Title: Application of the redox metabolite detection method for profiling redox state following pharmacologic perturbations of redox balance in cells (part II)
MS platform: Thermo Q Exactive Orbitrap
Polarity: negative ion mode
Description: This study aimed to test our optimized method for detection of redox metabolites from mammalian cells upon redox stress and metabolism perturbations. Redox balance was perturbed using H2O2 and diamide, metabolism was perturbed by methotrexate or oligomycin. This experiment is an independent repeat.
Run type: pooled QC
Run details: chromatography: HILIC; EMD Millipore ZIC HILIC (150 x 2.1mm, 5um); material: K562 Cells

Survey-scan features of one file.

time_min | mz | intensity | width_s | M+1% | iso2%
6.62 | 134.047 | 1.3e5 | 115 | - | -
6.62 | 168.028 | 1.3e5 | 11 | - | -
6.62 | 820.576 | 1.1e5 | 35 | - | -
6.62 | 203.104 | 9.1e4 | 9 | - | -
6.62 | 268.044 | 7.1e4 | 21 | - | -
6.62 | 360.056 | 6.5e4 | 10 | - | -
6.62 | 294.180 | 6.1e4 | 81 | - | -
6.65 | 203.068 | 8.8e5 | 13 | 8 | -
6.65 | 344.041 | 1.2e5 | 12 | 6 | -
6.65 | 235.171 | 1.1e5 | 18 | - | -
6.65 | 250.034 | 7.5e4 | 16 | - | -
6.65 | 273.025 | 6.7e4 | 10 | - | -
6.67 | 226.084 | 2.3e5 | 10 | 12 | -
6.67 | 342.045 | 1.4e5 | 20 | - | -
6.67 | 317.019 | 9.5e4 | 9 | - | -
6.69 | 124.992 | 1.0e6 | 11 | - | -
6.69 | 359.002 | 2.0e5 | 12 | 11 | 11
6.69 | 118.005 | 1.7e5 | 102 | - | -
6.69 | 280.044 | 1.4e5 | 18 | 18 | -
6.69 | 158.003 | 1.4e5 | 13 | - | -
6.69 | 190.010 | 1.3e5 | 22 | - | -
6.69 | 172.025 | 1.3e5 | 13 | - | -
6.69 | 185.022 | 1.2e5 | 11 | - | -
6.71 | 335.063 | 7.0e4 | 17 | - | -
6.73 | 146.082 | 4.3e5 | 15 | - | -
6.73 | 100.986 | 3.4e5 | 108 | - | -
6.73 | 155.046 | 1.5e5 | 11 | - | -
6.73 | 150.042 | 1.5e5 | 15 | - | -
6.73 | 189.088 | 1.5e5 | 13 | - | -
6.73 | 324.034 | 1.3e5 | 24 | - | -
6.73 | 238.128 | 8.1e4 | 47 | - | -
6.73 | 381.970 | 7.4e4 | 14 | - | -
6.73 | 318.738 | 5.8e4 | 8 | - | -
6.76 | 318.933 | 8.2e5 | 9 | 8 | -
6.76 | 101.024 | 4.9e5 | 74 | - | -
6.76 | 259.130 | 4.7e5 | 11 | 11 | -
6.76 | 387.822 | 2.9e5 | 11 | 3 | 41
6.76 | 316.740 | 1.5e5 | 8 | - | -
6.76 | 293.115 | 1.2e5 | 11 | - | -
6.76 | 164.072 | 1.1e5 | 39 | - | -
